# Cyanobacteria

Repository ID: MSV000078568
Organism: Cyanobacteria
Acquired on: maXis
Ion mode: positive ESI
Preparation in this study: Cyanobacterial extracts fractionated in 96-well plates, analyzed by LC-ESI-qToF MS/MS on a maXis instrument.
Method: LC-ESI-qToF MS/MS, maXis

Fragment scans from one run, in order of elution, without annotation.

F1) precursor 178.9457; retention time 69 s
97.993(63);
101.003(1000);
102.009(142);
102.998(54);
107.002(67);
107.998(85);
111.002(86);
116.003(73);
117.005(98);
132.001(54);
132.963(60);
133.958(60);
134.956(53);
136.972(70);
137.999(82);
140.015(63);
147.007(69);
148.003(67);
151.001(95);
158.957(69);
159.006(65);
160.135(69);
162.971(132)

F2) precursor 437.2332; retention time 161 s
82.013(73);
158.951(66);
168.952(98);
188.919(73);
198.113(69);
207.050(62);
214.915(73);
217.024(73);
240.086(87);
271.068(82);
283.033(69);
291.061(62);
320.075(92);
328.876(78);
332.887(91);
340.909(69);
353.169(64);
353.899(75);
355.008(78);
357.357(91);
360.856(73);
361.427(103);
363.162(73);
370.209(76);
376.886(82);
378.917(75);
381.183(85);
437.236(1000)

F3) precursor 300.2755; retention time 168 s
77.073(41);
140.145(75);
158.963(30);
161.182(31);
162.971(76);
162.999(41);
164.966(34);
171.127(66);
209.154(46);
216.969(36);
220.102(34);
222.221(32);
225.111(31);
235.067(38);
235.165(30);
238.900(44);
240.175(34);
240.986(81);
250.055(33);
257.246(76);
259.176(30);
260.016(34);
263.740(45);
268.072(39);
268.231(33);
277.071(34);
285.166(33);
300.277(1000)

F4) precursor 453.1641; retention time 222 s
103.059(70);
140.956(90);
142.050(78);
193.039(66);
233.158(72);
239.085(81);
239.165(380);
299.884(68);
301.129(81);
313.204(55);
346.077(81);
358.897(90);
360.705(81);
372.929(83);
424.218(66);
451.239(102);
453.165(1000)

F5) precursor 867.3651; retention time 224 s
186.055(18);
227.957(19);
313.733(18);
315.173(19);
394.961(27);
406.193(18);
437.190(35);
437.233(20);
438.197(45);
453.102(20);
453.167(1000);
453.917(19);
454.170(436);
454.256(18);
454.339(18);
455.167(177);
456.177(39);
488.049(22);
494.861(17);
508.883(16);
615.842(22);
650.737(21);
660.690(16);
679.401(16);
689.837(22);
760.695(16);
780.762(18);
844.584(21)

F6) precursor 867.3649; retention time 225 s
275.021(12);
294.962(15);
301.209(11);
317.045(10);
324.879(10);
382.670(10);
407.920(15);
437.193(31);
449.255(12);
452.868(10);
452.991(13);
453.106(11);
453.168(1000);
453.281(14);
454.171(256);
454.227(30);
455.167(123);
456.172(28);
457.208(12);
527.288(12);
744.805(11);
785.078(10);
787.204(12);
788.891(12);
810.463(12);
817.015(11)

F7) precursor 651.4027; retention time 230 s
100.115(48);
200.893(39);
262.225(51);
270.230(43);
308.090(35);
355.005(41);
355.252(32);
415.203(37);
430.918(49);
437.193(1000);
437.276(33);
438.196(300);
439.198(90);
445.197(37);
451.247(47);
478.828(38);
518.335(22);
557.398(33);
559.265(39);
561.121(35);
565.196(42);
578.862(35);
580.356(32);
606.140(36);
627.652(42);
637.106(34);
651.405(107)

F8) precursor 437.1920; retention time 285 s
135.076(73);
212.960(75);
237.071(65);
299.244(60);
318.021(94);
320.218(65);
358.833(75);
361.863(65);
363.189(63);
365.910(78);
391.201(65);
412.200(57);
419.343(70);
435.259(60);
435.287(67);
437.193(1000)

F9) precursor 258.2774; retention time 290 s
90.862(52);
101.949(49);
113.034(58);
117.071(64);
133.064(46);
135.117(46);
173.153(53);
179.069(54);
179.962(58);
215.222(53);
216.928(46);
219.093(54);
238.230(48);
240.172(56);
250.934(47);
256.264(43);
256.296(54);
258.278(1000)

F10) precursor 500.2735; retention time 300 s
91.048(66);
107.089(81);
125.090(64);
135.078(113);
138.134(60);
156.053(68);
157.043(60);
158.044(69);
162.001(64);
163.074(94);
185.030(66);
208.096(145);
219.055(64);
224.204(107);
242.937(74);
244.090(60);
262.086(107);
264.098(64);
450.246(111);
468.247(1000);
469.255(265);
470.248(168);
471.243(131);
471.282(89);
487.279(68);
496.841(73);
498.249(115);
500.276(313)

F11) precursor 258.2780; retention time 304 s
97.101(29);
103.077(37);
119.082(29);
128.993(45);
152.106(29);
163.049(40);
169.198(33);
171.033(34);
188.105(33);
196.096(34);
201.187(37);
204.142(26);
207.178(30);
215.178(28);
217.018(31);
219.930(28);
240.263(27);
256.147(25);
256.179(24);
256.230(27);
256.259(59);
258.279(1000)

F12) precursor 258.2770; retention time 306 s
96.926(36);
116.966(35);
128.957(37);
143.093(48);
164.997(62);
168.133(38);
188.048(34);
189.179(35);
196.964(35);
200.927(40);
201.040(40);
211.128(36);
217.077(35);
217.165(36);
217.967(33);
219.102(39);
224.026(35);
230.930(44);
239.149(46);
240.265(40);
256.264(32);
256.302(76);
258.279(1000)

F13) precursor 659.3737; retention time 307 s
156.952(60);
226.961(81);
236.127(51);
240.126(69);
255.129(47);
277.157(51);
295.103(55);
311.102(86);
355.872(69);
362.203(48);
377.188(46);
406.185(53);
433.216(122);
434.206(57);
446.230(49);
468.804(54);
506.284(51);
528.286(46);
546.301(59);
550.269(48);
559.147(57);
561.743(51);
576.944(46);
579.188(49);
612.305(51);
614.385(48);
657.364(113);
659.376(1000)

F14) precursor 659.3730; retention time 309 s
107.974(50);
132.993(43);
226.952(45);
310.144(50);
319.148(64);
335.201(45);
336.163(45);
362.859(56);
391.212(49);
423.071(45);
433.208(194);
434.227(60);
437.079(46);
443.175(53);
484.292(51);
489.804(60);
506.250(45);
518.880(53);
522.286(54);
528.272(119);
529.288(69);
546.286(111);
575.014(64);
595.325(44);
614.375(44);
637.402(51);
657.262(47);
659.381(1000)

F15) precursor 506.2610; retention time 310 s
156.955(14);
170.929(9);
189.059(9);
238.921(10);
268.127(9);
288.926(12);
288.956(12);
290.932(10);
309.177(12);
312.089(9);
370.821(11);
371.151(9);
371.178(10);
371.876(12);
375.844(11);
379.848(9);
382.299(10);
406.233(9);
420.937(10);
421.312(16);
421.835(10);
441.283(10);
467.524(13);
470.284(22);
486.041(9);
488.145(11);
504.233(11);
506.263(1000)

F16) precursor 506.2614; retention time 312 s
155.038(16);
193.042(15);
193.083(18);
208.093(20);
210.111(17);
274.140(15);
279.897(18);
288.172(14);
297.126(20);
307.161(16);
333.973(17);
343.139(15);
343.855(16);
360.863(15);
371.166(14);
371.208(17);
392.882(17);
418.132(18);
423.144(15);
432.803(16);
434.706(16);
452.287(15);
459.925(17);
462.995(17);
471.284(14);
489.262(15);
503.276(14);
506.264(1000)

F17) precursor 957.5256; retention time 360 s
120.040(11);
250.180(51);
274.948(11);
356.130(10);
434.216(11);
483.209(10);
487.307(10);
503.914(10);
566.255(15);
602.532(11);
631.355(12);
755.436(9);
835.415(13);
835.530(11);
837.419(12);
840.808(9);
841.604(10);
856.718(9);
857.464(10);
858.245(12);
868.848(11);
870.504(11);
884.559(12);
895.532(16);
927.515(13);
939.516(31);
940.521(27);
957.529(1000)

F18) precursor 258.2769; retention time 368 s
122.960(80);
189.160(81);
213.988(111);
241.268(99);
256.266(97);
256.309(72);
258.278(1000)

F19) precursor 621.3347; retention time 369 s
107.967(100);
179.082(67);
245.151(64);
268.130(74);
301.141(106);
302.152(67);
326.232(77);
337.141(69);
344.985(91);
354.219(106);
373.805(77);
376.202(283);
378.178(64);
382.871(69);
407.240(67);
414.274(75);
428.804(78);
447.231(96);
460.826(70);
466.249(147);
467.246(106);
532.293(90);
533.288(100);
548.873(74);
550.303(129);
552.289(74);
619.361(65);
621.337(1000)

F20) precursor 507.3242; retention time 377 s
110.066(58);
112.048(46);
127.036(49);
135.004(40);
140.071(67);
154.934(39);
155.066(58);
165.088(44);
171.062(39);
171.113(47);
177.135(49);
200.101(46);
226.948(48);
244.989(58);
252.127(39);
288.929(41);
341.169(48);
347.926(50);
381.183(86);
389.858(44);
396.924(44);
421.213(50);
432.857(57);
476.804(47);
501.331(44);
505.319(41);
505.363(57);
507.328(1000)

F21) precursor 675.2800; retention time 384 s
107.969(76);
132.092(69);
165.017(84);
226.148(81);
297.228(71);
360.889(69);
426.840(73);
459.779(79);
465.310(99);
466.792(74);
477.173(73);
495.281(81);
497.306(69);
509.251(71);
510.512(113);
514.969(81);
516.171(71);
523.263(74);
540.285(128);
549.772(74);
552.295(74);
564.809(73);
568.303(201);
569.304(152);
596.294(116);
649.826(78);
671.364(71);
675.282(1000)

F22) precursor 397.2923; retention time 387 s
68.898(55);
107.093(56);
119.086(133);
121.063(113);
122.072(53);
127.146(54);
133.066(98);
133.087(111);
134.090(59);
134.108(51);
134.990(65);
163.110(51);
165.091(164);
166.098(71);
177.118(81);
183.099(67);
207.102(83);
209.116(166);
218.952(52);
226.951(93);
247.202(81);
263.132(52);
271.156(1000);
272.159(255);
291.235(95);
395.210(80);
395.290(61);
397.291(121)

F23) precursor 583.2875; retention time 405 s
133.084(58);
226.954(70);
245.194(51);
298.038(53);
300.141(58);
315.953(59);
340.210(67);
363.912(51);
372.242(86);
395.218(77);
423.214(49);
435.203(51);
442.164(69);
450.325(55);
451.263(61);
486.246(51);
495.233(58);
496.906(53);
506.773(54);
507.279(51);
510.255(112);
527.866(63);
541.282(98);
542.281(53);
543.295(118);
555.306(55);
581.420(54);
583.289(1000)

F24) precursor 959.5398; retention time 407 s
226.952(106);
243.962(93);
339.172(81);
370.936(120);
372.943(81);
417.273(81);
442.102(85);
459.178(79);
675.871(89);
703.292(99);
756.920(79);
816.779(101);
824.418(79);
831.250(87);
849.846(81);
864.677(81);
868.913(89);
877.323(85);
877.836(81);
885.719(81);
888.778(99);
892.728(89);
901.485(97);
902.436(81);
909.300(106);
914.300(118);
956.185(83);
959.544(1000)

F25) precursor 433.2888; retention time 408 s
77.923(77);
170.926(75);
226.951(77);
238.278(77);
266.132(61);
294.865(56);
320.861(71);
333.166(60);
354.880(67);
373.212(55);
374.268(78);
381.960(61);
390.152(86);
398.292(58);
410.193(61);
415.249(49);
431.197(58);
433.292(1000)

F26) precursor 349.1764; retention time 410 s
128.956(71);
195.046(59);
213.918(42);
218.180(55);
221.933(45);
260.882(50);
270.311(40);
272.297(42);
288.918(57);
303.180(48);
303.239(53);
309.202(58);
310.204(139);
331.138(65);
331.261(40);
347.165(45);
347.220(40);
349.177(1000)

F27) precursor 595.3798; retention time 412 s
184.111(27);
189.132(32);
221.155(42);
254.280(29);
261.027(34);
282.898(27);
288.922(47);
309.203(1000);
310.140(27);
310.206(199);
311.212(34);
327.203(42);
421.230(33);
450.942(32);
456.261(27);
461.185(29);
462.314(35);
469.251(34);
490.111(27);
558.844(26);
576.392(25);
592.341(25);
592.859(31);
595.380(108)

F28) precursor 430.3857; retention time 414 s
57.889(438);
121.067(347);
124.072(438);
149.016(298);
167.020(339);
195.066(347);
199.167(380);
219.049(463);
230.017(570);
243.135(364);
263.199(339);
276.021(298);
287.189(331);
287.739(438);
293.136(421);
309.192(405);
311.291(950);
312.292(397);
335.083(298);
367.338(306);
371.177(554);
389.184(678);
397.233(496);
404.113(347);
406.152(306);
415.259(314);
427.239(298);
430.388(1000)

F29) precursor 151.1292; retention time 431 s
105.963(70);
116.927(89);
120.081(64);
123.101(97);
130.967(165);
132.005(83);
133.101(74);
134.096(250);
135.018(89);
135.104(1000);
136.106(181);
151.130(231)

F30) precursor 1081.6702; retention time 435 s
135.011(77);
173.134(84);
226.946(58);
297.198(59);
301.205(58);
309.208(69);
362.921(75);
412.918(56);
540.896(59);
619.921(60);
702.901(60);
758.827(58);
808.360(59);
852.791(59);
896.539(55);
922.298(66);
945.115(59);
948.962(63);
961.689(56);
966.614(55);
970.684(74);
993.260(56);
1001.910(56);
1017.689(58);
1028.684(75);
1060.679(71);
1065.514(56);
1081.678(1000)

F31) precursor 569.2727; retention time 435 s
149.094(68);
199.089(98);
227.122(74);
264.264(214);
289.142(66);
294.941(76);
380.829(90);
395.226(112);
396.230(72);
408.313(74);
423.217(195);
430.979(70);
436.205(66);
453.197(66);
481.223(68);
482.224(70);
494.262(70);
497.253(114);
497.306(70);
509.255(81);
548.545(85);
549.556(127);
550.526(72);
550.571(68);
551.295(68);
566.274(116);
567.289(70);
569.274(1000)

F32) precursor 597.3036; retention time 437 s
265.973(52);
274.116(49);
283.263(65);
412.291(51);
437.234(132);
441.353(49);
451.216(53);
452.267(51);
453.232(64);
460.856(52);
468.160(49);
481.264(57);
481.356(55);
492.237(59);
493.266(59);
495.239(57);
503.771(52);
510.280(65);
511.257(114);
527.825(49);
531.104(57);
533.156(50);
554.299(96);
555.292(124);
568.253(59);
577.190(50);
595.378(167);
597.307(1000)

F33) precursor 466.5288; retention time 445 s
103.051(87);
146.115(77);
177.119(94);
233.109(106);
273.096(75);
279.138(110);
283.169(85);
288.915(81);
300.683(104);
312.130(114);
330.787(83);
330.918(75);
335.258(135);
368.850(77);
377.083(96);
378.049(87);
384.844(98);
415.296(94);
463.296(185);
463.779(75);
464.263(102);
464.310(64);
464.786(102);
466.533(1000)

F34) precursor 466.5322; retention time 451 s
139.074(106);
153.062(74);
226.951(78);
227.209(83);
239.090(76);
239.149(68);
243.297(80);
270.308(66);
278.836(66);
436.234(68);
446.852(74);
447.403(74);
463.301(207);
463.782(156);
464.242(85);
464.285(85);
464.362(76);
464.769(78);
466.535(1000)

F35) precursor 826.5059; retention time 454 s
125.105(54);
204.099(63);
226.945(135);
253.130(53);
288.925(50);
300.152(50);
321.122(55);
327.232(54);
350.209(49);
356.915(53);
367.190(57);
441.307(55);
494.284(49);
497.346(50);
515.262(268);
516.264(109);
572.934(69);
591.334(51);
630.331(159);
630.411(51);
631.334(71);
698.040(53);
711.911(50);
716.256(62);
756.263(51);
778.909(56);
784.016(68);
826.511(1000)

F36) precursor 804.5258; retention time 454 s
128.107(211);
132.992(149);
156.103(287);
158.966(108);
169.172(99);
182.113(134);
199.102(119);
213.161(125);
226.952(125);
243.171(162);
253.141(179);
254.155(103);
281.134(284);
284.120(138);
312.249(153);
314.270(97);
327.941(108);
337.284(97);
366.187(677);
439.358(144);
478.316(129);
493.282(254);
505.887(101);
545.366(149);
689.472(127);
703.034(101);
770.782(119);
804.530(1000)

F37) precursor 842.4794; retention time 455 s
129.985(61);
146.070(73);
156.947(66);
226.948(122);
308.894(71);
321.211(73);
358.263(76);
364.088(66);
471.254(71);
495.289(71);
503.379(66);
512.318(76);
544.810(83);
571.311(73);
595.747(68);
643.385(71);
646.304(104);
647.295(99);
648.296(69);
730.737(64);
764.496(63);
765.487(66);
769.644(71);
780.793(63);
790.892(74);
811.578(64);
835.399(83);
842.487(1000)

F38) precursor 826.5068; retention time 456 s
181.123(12);
213.159(12);
221.151(11);
253.266(17);
303.985(13);
321.127(12);
334.153(19);
335.022(12);
366.183(33);
376.133(13);
389.167(13);
406.180(28);
513.490(11);
515.265(167);
516.266(71);
518.269(17);
533.280(14);
546.383(13);
630.328(128);
630.531(12);
631.332(60);
632.333(27);
683.322(14);
691.781(11);
692.834(11);
782.507(12);
824.385(12);
826.511(1000)

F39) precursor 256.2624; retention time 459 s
102.092(32);
113.967(38);
127.013(31);
127.119(39);
141.166(43);
144.135(42);
158.153(32);
195.913(35);
199.108(51);
213.133(35);
213.915(35);
214.110(43);
216.915(51);
240.125(47);
240.273(38);
254.152(29);
254.255(33);
256.264(1000)

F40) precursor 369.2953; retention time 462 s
120.992(91);
159.968(64);
174.941(78);
188.842(54);
191.012(66);
299.119(62);
312.922(50);
324.329(60);
330.178(48);
341.375(58);
343.880(51);
352.354(52);
353.367(60);
367.151(51);
367.284(63);
369.296(1000)

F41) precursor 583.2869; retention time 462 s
151.093(62);
157.104(68);
227.942(69);
243.942(72);
267.101(69);
285.966(71);
291.149(59);
299.170(63);
306.178(62);
311.930(57);
381.210(69);
409.206(63);
423.209(56);
424.225(56);
424.262(60);
494.519(60);
496.237(103);
511.273(60);
515.435(55);
527.260(66);
530.266(90);
539.226(60);
555.262(177);
556.266(109);
563.550(60);
581.308(88);
581.352(118);
583.290(1000)

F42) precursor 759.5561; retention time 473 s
228.955(86);
267.967(78);
269.961(74);
296.011(76);
303.939(116);
315.165(95);
324.214(97);
350.898(74);
365.136(80);
369.286(93);
377.852(86);
486.900(78);
496.862(103);
553.283(86);
572.257(78);
657.377(55);
670.851(86);
674.252(74);
684.763(82);
716.762(74);
754.972(76);
757.464(69);
759.555(1000)

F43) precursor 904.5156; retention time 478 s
158.961(56);
212.074(89);
227.954(68);
283.883(57);
288.924(132);
299.105(56);
338.876(64);
359.145(57);
430.917(62);
466.552(79);
485.877(57);
491.915(65);
492.882(107);
537.243(56);
560.893(61);
593.281(307);
594.279(118);
595.290(76);
611.275(73);
696.831(87);
708.332(157);
709.341(93);
720.021(61);
849.725(65);
856.492(59);
874.802(76);
901.480(56);
904.519(1000)

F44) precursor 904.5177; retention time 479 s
226.950(19);
253.155(17);
271.202(16);
284.121(16);
359.138(43);
395.157(19);
399.131(22);
412.169(64);
413.167(21);
444.193(24);
466.172(31);
484.189(21);
537.242(15);
593.276(197);
594.275(78);
595.278(21);
600.371(15);
612.295(16);
618.901(15);
634.856(20);
688.252(16);
708.339(226);
709.337(145);
710.343(34);
711.345(19);
762.016(17);
890.940(17);
904.522(1000)

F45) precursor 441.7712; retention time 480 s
100.112(204);
116.071(200);
121.064(67);
127.029(45);
145.848(47);
154.071(43);
166.077(39);
182.062(296);
201.124(54);
243.171(216);
244.175(50);
320.692(43);
321.193(88);
331.146(151);
355.180(40);
359.144(125);
369.710(40);
372.183(43);
384.235(65);
385.249(73);
385.750(99);
397.308(45);
399.252(111);
399.742(69);
432.765(65);
439.357(163);
440.246(42);
441.772(1000)

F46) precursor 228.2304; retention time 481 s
105.958(38);
128.952(36);
139.962(45);
142.981(40);
143.994(44);
144.101(46);
145.931(103);
163.942(42);
181.045(43);
186.958(35);
204.964(45);
228.232(1000)

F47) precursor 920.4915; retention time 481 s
226.954(76);
230.923(71);
265.963(87);
275.106(59);
397.233(70);
422.968(62);
473.191(73);
475.345(105);
485.855(83);
502.231(68);
511.128(59);
560.869(59);
562.364(66);
565.294(65);
592.763(80);
609.255(141);
610.241(159);
650.847(70);
724.316(71);
725.310(127);
726.298(63);
726.342(74);
794.331(60);
815.278(66);
878.573(59);
904.559(62);
916.613(74);
920.494(1000)

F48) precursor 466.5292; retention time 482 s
265.956(36);
270.962(47);
276.934(48);
284.178(66);
301.149(48);
333.155(58);
335.848(51);
360.193(52);
365.143(58);
418.188(46);
420.960(44);
445.901(67);
460.727(65);
463.287(53);
463.777(72);
464.290(44);
466.536(1000)

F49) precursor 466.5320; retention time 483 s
156.070(82);
189.020(86);
218.919(65);
242.301(112);
243.287(84);
266.970(79);
323.029(67);
366.415(91);
371.169(74);
378.932(72);
380.021(68);
406.890(70);
417.289(93);
423.967(67);
439.190(68);
462.741(102);
464.282(74);
464.979(61);
466.532(1000)

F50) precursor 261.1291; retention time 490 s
115.113(56);
130.983(75);
140.923(71);
158.076(70);
187.055(63);
196.135(73);
243.173(63);
259.082(84);
259.127(106);
259.150(67);
259.285(121);
261.132(1000)

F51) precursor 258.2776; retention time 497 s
95.087(64);
238.128(69);
239.140(57);
240.236(76);
256.258(96);
256.297(76);
258.278(1000)
